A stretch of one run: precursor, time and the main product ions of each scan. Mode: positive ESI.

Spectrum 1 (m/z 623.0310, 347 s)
125.991 13
269.938 16
289.943 24
331.953 36
351.960 27
353.956 18
393.971 68
413.979 35
455.987 38
540.007 100

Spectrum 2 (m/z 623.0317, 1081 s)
184.073 82
331.954 30
393.968 52
475.994 44
540.006 100

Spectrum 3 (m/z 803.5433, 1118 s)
117.091 5
184.073 100
413.266 81

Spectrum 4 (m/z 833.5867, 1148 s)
81.031 7
99.081 8
117.091 23
184.074 30
233.175 9
273.186 6
331.229 5
427.281 100
833.588 26

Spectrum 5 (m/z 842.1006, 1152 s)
117.091 20
427.283 100
441.298 86
842.099 83

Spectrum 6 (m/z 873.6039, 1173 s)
117.092 2
184.074 19
441.297 70
453.298 14
455.313 64
457.272 37
871.620 13
873.598 100

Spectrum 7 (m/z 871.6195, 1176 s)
117.090 2
184.073 29
315.156 6
441.297 90
455.313 100

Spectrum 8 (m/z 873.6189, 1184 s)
184.074 6
315.157 4
441.297 93
455.313 100

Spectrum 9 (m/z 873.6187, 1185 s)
184.074 8
315.157 3
441.297 88
455.313 100

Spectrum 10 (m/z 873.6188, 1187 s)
184.073 11
315.156 4
441.297 93
455.312 100

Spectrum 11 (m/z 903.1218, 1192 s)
117.091 4
184.073 13
455.314 5
471.287 100
900.643 14

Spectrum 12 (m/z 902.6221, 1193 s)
117.091 6
184.073 13
455.313 10
471.288 100
900.642 31

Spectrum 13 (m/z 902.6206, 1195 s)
117.091 5
184.073 11
455.313 17
471.287 100
900.644 39

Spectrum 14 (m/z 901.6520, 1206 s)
455.314 90
469.329 100

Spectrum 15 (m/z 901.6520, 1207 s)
184.073 6
455.313 91
469.328 100
900.142 5

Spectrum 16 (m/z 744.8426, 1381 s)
117.092 100
195.099 48

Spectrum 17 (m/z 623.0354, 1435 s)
184.074 77
331.954 33
393.971 40
540.005 100

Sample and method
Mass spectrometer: impact II
Study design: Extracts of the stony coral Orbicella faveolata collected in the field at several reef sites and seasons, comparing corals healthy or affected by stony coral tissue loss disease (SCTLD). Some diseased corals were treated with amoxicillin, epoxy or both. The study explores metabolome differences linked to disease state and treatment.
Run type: blank
Title: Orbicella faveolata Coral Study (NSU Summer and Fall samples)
